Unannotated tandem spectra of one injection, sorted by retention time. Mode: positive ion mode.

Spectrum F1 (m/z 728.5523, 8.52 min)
726.546:2 714.037:2 711.563:4 453.240:4 413.263:3 365.130:3 339.111:4 338.336:2 338.105:29 337.165:2 337.102:100 216.137:2 177.110:2 107.082:2

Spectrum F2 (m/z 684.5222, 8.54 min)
682.496:27 668.535:38 667.531:100 649.502:32 631.493:35 521.378:25 415.255:22 385.365:20 355.282:45 351.250:32 295.228:44 273.164:20 133.085:30 119.084:20

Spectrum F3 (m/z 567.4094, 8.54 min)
490.389:6 379.264:15 378.261:60 267.142:20 266.137:100 249.128:9 248.126:42 230.118:6 203.120:7 202.121:15 175.110:13 174.127:6 163.131:6 147.118:6

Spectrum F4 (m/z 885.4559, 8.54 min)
881.542:25 764.452:30 763.461:38 746.341:30 745.343:49 599.280:27 572.391:33 545.233:45 509.304:52 413.265:28 342.270:28 178.091:38 177.089:100 105.033:32

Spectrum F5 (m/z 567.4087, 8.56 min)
565.404:4 379.264:13 378.262:30 267.141:16 266.136:100 249.130:5 248.127:32 220.131:4 203.125:4 202.121:20 193.123:4 175.110:7 174.122:6 147.117:6

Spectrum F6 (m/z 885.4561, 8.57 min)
882.546:25 881.545:25 763.457:15 745.335:28 599.280:21 563.351:22 546.236:17 545.234:39 509.306:36 377.192:15 341.267:28 201.110:18 177.089:100 105.033:26

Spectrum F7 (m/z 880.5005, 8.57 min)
863.514:15 577.299:16 541.368:28 487.357:13 486.352:19 378.196:13 377.192:40 342.270:15 341.266:77 201.112:22 178.092:15 177.089:100 111.043:22 105.031:18

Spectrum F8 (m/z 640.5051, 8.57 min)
637.432:12 624.516:28 623.508:100 605.476:11 514.317:10 371.227:19 342.179:9 337.100:22 245.117:9 197.123:9 179.112:10 178.109:9 177.111:11 121.109:9

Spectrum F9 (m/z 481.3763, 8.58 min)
464.379:4 352.246:9 334.237:10 241.123:8 240.120:29 223.112:12 222.110:100 195.113:3 194.116:6 176.103:5 148.111:6 141.109:5 121.100:6 113.129:4

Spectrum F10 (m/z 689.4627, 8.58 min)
687.450:46 672.561:17 671.539:19 636.518:18 635.525:69 617.510:18 395.308:26 357.289:15 356.284:17 355.282:100 337.098:16 299.251:18 277.166:16 109.100:23

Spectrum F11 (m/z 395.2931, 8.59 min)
377.344:66 375.362:71 369.203:63 349.285:57 337.107:100 289.287:60 281.132:66 256.244:57 255.211:66 228.891:63 223.150:63 151.029:74 150.024:69 149.023:69

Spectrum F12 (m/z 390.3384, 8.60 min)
373.335:5 327.090:3 275.169:3 256.234:18 255.230:100 251.047:6 232.121:3 167.031:3 163.076:3 150.026:5 149.021:59 146.129:4 129.055:3 121.028:6

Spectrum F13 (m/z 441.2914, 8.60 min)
439.335:16 399.294:6 372.237:3 301.154:4 263.129:3 216.046:3 198.081:3 193.022:11 192.875:3 177.159:3 175.014:100 160.121:3 99.120:4 95.050:3

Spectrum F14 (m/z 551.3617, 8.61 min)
537.464:8 536.457:34 535.455:100 385.367:5 342.337:4 341.343:6 312.295:4 297.310:4 284.181:7 283.174:16 265.165:5 177.112:14 173.153:6 133.084:8

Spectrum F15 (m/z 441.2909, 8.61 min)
439.336:15 404.327:2 400.311:2 399.218:2 315.177:2 301.153:4 203.181:2 193.026:7 178.020:2 176.018:13 175.013:100 168.005:2 164.149:2 162.130:2

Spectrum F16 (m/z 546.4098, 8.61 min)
544.387:4 530.414:4 529.408:7 512.396:5 511.399:8 329.301:4 313.286:4 312.296:19 311.292:100 274.165:4 273.166:18 239.237:4 201.112:12 111.042:7

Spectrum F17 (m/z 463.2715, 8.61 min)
425.276:21 407.495:20 355.164:20 337.152:79 323.136:100 222.108:22 217.185:20 195.172:20 177.164:29 175.130:25 175.009:23 109.102:19 109.068:25 105.035:21

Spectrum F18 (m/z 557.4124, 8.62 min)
554.395:25 537.457:43 536.451:28 523.384:23 520.427:25 512.984:26 395.331:23 368.249:24 255.123:32 237.115:100 211.096:25 189.116:25 180.071:27 151.044:22

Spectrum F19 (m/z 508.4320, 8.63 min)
493.433:11 492.431:29 491.428:100 464.292:8 403.373:4 369.241:7 341.340:9 243.095:4 240.149:5 239.147:26 221.135:8 177.110:10 133.084:16 131.105:6

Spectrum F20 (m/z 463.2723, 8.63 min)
448.403:35 447.403:100 446.414:12 366.300:10 365.315:11 337.149:18 323.134:26 197.228:12 196.993:13 196.032:11 195.124:18 187.156:10 172.179:10 133.083:36

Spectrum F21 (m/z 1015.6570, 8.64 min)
1013.673:48 1012.754:14 1012.676:100 1011.673:47 705.486:15 704.477:36 703.470:82 700.449:26 699.447:18 686.465:26 685.463:44 353.228:18 335.218:46 277.219:13

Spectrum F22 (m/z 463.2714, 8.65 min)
448.405:38 447.401:100 341.340:7 337.151:8 323.135:6 255.265:7 253.287:4 201.108:4 197.226:4 196.126:5 195.121:34 177.110:14 133.086:18 97.101:4

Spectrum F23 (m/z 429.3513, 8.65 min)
427.360:21 427.284:100 391.726:14 381.026:14 342.745:14 329.177:13 299.234:18 212.125:16 201.165:15 159.113:14 149.136:15 142.076:21 109.103:14 105.067:14

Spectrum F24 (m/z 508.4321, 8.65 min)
493.437:9 492.434:29 491.429:100 464.295:29 383.251:7 379.285:9 370.246:7 369.239:33 243.098:16 239.146:24 177.107:10 177.091:14 133.084:16 131.105:15

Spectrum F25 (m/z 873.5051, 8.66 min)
734.388:22 733.390:39 531.382:26 515.267:22 514.267:20 513.268:77 496.259:24 495.255:100 474.286:23 429.371:23 423.195:67 422.333:19 421.325:59 175.012:53

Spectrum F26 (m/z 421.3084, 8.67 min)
419.307:9 405.375:7 404.379:30 403.376:100 341.339:8 283.252:27 282.249:6 253.286:6 171.139:6 152.099:8 151.094:92 149.021:7 133.086:22 117.090:5

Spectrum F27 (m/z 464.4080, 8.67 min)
464.412:6 449.406:9 448.405:23 447.400:100 427.282:8 337.155:20 323.135:13 255.263:8 195.122:26 175.014:6 147.116:6 133.086:15 117.091:11 91.051:5

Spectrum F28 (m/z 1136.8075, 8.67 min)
1120.810:19 1119.831:26 692.466:24 578.410:100 577.406:61 513.308:23 347.282:29 337.316:19 231.191:26 177.090:35 174.155:18 173.152:95 117.090:32 115.109:48

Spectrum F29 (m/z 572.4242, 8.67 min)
555.423:15 538.411:9 537.412:12 465.357:6 338.311:19 337.308:100 337.104:6 274.168:6 273.168:20 233.174:7 231.195:7 201.112:11 173.152:18 117.090:7

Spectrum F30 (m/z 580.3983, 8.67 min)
578.446:60 578.408:66 577.947:100 577.442:82 577.405:80 571.913:19 571.409:18 569.934:35 569.432:53 568.931:58 231.194:19 173.152:34 117.089:12 115.110:19

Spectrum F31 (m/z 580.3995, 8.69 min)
578.448:48 577.947:100 577.445:72 572.413:8 571.912:12 571.411:16 569.936:33 569.434:34 568.930:39 298.737:8 231.193:10 173.152:35 117.090:11 115.110:20

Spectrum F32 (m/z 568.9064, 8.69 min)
347.280:18 337.308:39 327.761:22 313.236:32 298.739:32 289.236:25 270.219:18 269.717:34 233.173:28 231.191:46 214.154:16 173.153:100 117.089:26 115.110:41

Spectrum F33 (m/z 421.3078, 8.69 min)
408.110:17 406.412:19 404.378:40 403.376:100 377.327:18 283.263:19 195.126:17 168.041:20 152.101:19 151.096:93 141.026:24 125.130:17 125.001:24 98.984:20

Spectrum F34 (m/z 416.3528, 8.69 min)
414.316:11 413.315:9 403.377:9 400.346:6 399.343:17 282.247:24 281.246:100 273.206:6 255.198:12 237.222:10 163.132:8 149.021:10 145.123:6 135.114:6

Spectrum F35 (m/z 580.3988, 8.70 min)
578.447:47 577.947:100 577.446:72 571.910:14 571.410:22 569.936:21 569.434:49 568.932:36 327.761:9 298.740:12 269.716:10 231.194:13 173.152:28 115.110:16

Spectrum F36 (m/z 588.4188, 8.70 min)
572.420:4 571.417:13 459.292:5 441.285:3 331.244:3 329.156:3 315.243:2 314.239:18 313.236:100 241.179:2 201.111:13 129.053:8 111.043:10 101.058:6

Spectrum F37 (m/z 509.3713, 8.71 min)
465.307:16 383.255:47 379.295:29 370.239:52 369.241:87 243.096:34 239.141:87 145.116:23 141.161:30 139.016:15 132.109:21 131.105:100 124.995:15 98.982:63

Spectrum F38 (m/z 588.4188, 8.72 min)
572.419:5 571.417:18 459.291:7 441.285:7 329.159:8 314.239:22 313.235:100 241.175:5 202.119:3 201.110:22 173.153:4 129.053:6 111.043:10 101.058:10

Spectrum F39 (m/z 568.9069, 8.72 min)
555.426:20 327.761:21 313.235:56 298.738:22 269.717:42 243.176:22 241.198:23 233.174:38 231.191:39 214.154:29 175.132:19 173.152:100 117.089:31 115.110:51

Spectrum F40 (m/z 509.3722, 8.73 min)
507.365:22 384.257:18 383.251:60 379.296:24 370.241:36 369.240:55 243.097:41 239.139:46 225.123:20 145.118:23 141.162:33 132.107:21 131.105:100 98.983:64

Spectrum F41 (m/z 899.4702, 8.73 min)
777.464:28 745.338:28 723.419:29 545.240:26 463.295:64 442.311:33 441.309:91 401.215:25 377.192:32 301.156:33 177.090:57 175.014:100 123.040:24 105.032:30

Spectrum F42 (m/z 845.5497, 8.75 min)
443.297:5 443.253:9 442.301:28 441.295:100 439.277:5 428.284:35 427.279:99 420.313:6 419.313:4 407.312:5 406.302:4 405.298:4 287.123:4 175.016:4

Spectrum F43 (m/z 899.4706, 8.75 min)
777.477:39 577.363:27 559.369:22 545.233:27 477.308:48 463.293:24 442.301:69 441.303:100 315.180:22 201.105:23 177.088:60 175.013:60 111.042:24 105.032:47

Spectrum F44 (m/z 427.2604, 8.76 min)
385.281:28 381.360:17 365.129:14 329.165:20 309.268:16 308.297:14 308.260:23 307.260:100 287.131:14 245.223:17 239.148:14 137.097:15 137.057:16 127.075:16

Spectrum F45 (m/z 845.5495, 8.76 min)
447.344:7 443.250:6 442.298:23 441.295:100 440.283:4 439.279:14 429.285:4 428.282:28 427.279:81 419.313:5 405.303:5 329.168:4 175.014:5 149.023:6

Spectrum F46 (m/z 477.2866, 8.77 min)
475.376:72 475.298:14 460.290:8 441.367:14 393.984:8 338.162:18 337.150:100 299.263:7 239.152:7 196.996:25 175.013:18 172.109:13 126.102:9 105.071:8

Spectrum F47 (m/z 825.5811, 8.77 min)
428.283:15 427.279:49 423.335:3 422.330:30 421.326:100 409.326:4 407.306:6 406.300:11 405.298:42 366.132:3 289.178:9 247.131:6 193.049:4 149.022:15

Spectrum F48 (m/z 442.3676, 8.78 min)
426.361:2 425.361:4 309.273:5 308.264:23 307.261:100 301.157:2 263.235:11 245.226:4 193.026:2 176.019:2 175.014:12 163.131:5 145.122:7 109.098:2

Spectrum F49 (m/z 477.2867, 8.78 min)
475.374:17 475.297:11 397.345:5 351.174:7 342.296:5 338.154:14 337.152:100 316.170:7 283.032:5 281.252:7 196.997:9 177.018:7 173.154:6 141.161:5

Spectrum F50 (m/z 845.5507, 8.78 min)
447.341:10 444.258:4 443.300:5 443.253:7 442.299:31 441.296:100 439.283:3 429.284:5 428.282:23 427.279:79 420.322:2 407.303:3 405.301:2 149.021:4

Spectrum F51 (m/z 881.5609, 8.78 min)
479.312:3 478.310:15 477.307:59 456.333:4 455.327:3 447.344:2 441.298:4 429.281:4 428.283:21 427.280:100 337.151:4 315.171:3 196.997:4 175.013:5

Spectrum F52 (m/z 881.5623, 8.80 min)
479.315:2 478.311:14 477.307:53 456.329:3 455.323:3 442.298:2 441.295:2 429.284:4 428.282:22 427.280:100 337.151:5 196.996:6 176.017:2 175.013:10

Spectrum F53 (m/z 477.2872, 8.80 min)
475.372:13 355.161:10 343.275:5 338.156:17 337.152:100 317.164:7 299.244:5 241.158:9 196.994:11 195.029:5 194.025:6 177.017:8 176.018:15 175.012:32

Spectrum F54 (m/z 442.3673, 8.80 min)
427.373:6 425.357:6 309.275:6 308.263:20 307.262:100 301.288:6 300.182:5 299.176:12 263.233:6 193.027:6 177.018:5 176.021:7 175.014:61 145.119:10

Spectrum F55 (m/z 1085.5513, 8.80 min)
1082.649:64 1081.646:100 1080.642:36 963.563:36 945.436:37 764.452:39 763.462:36 745.335:49 709.406:81 633.332:39 599.280:61 545.230:50 341.265:59 177.089:76

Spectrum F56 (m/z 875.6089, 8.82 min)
478.311:8 477.309:26 457.272:3 456.330:7 455.327:12 423.335:4 422.330:23 421.327:100 419.314:3 337.151:3 315.169:5 196.994:4 176.016:2 175.014:25

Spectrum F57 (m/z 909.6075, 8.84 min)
493.286:2 457.331:3 456.331:13 455.326:47 441.306:3 439.331:2 316.175:7 315.171:47 299.176:3 194.027:1 193.025:3 177.015:1 176.017:6 175.014:100

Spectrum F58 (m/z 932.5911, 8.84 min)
495.320:2 479.315:4 478.312:28 477.310:100 457.335:4 456.329:4 455.328:3 338.155:2 337.152:13 316.174:2 315.170:3 196.996:7 176.016:2 175.015:9

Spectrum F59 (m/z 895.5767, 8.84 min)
478.313:12 477.309:47 457.331:4 456.330:9 455.329:11 442.387:5 442.300:27 441.296:100 439.334:4 425.358:5 315.168:5 299.174:8 176.017:5 175.014:15

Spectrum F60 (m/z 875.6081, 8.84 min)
478.310:9 477.309:30 456.332:2 455.328:6 423.334:4 422.330:25 421.328:100 419.317:2 337.152:3 315.171:3 293.173:1 196.994:3 175.014:10 149.023:2

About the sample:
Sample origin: Homo sapiens
Instrument: maXis
Material: skin swab
Data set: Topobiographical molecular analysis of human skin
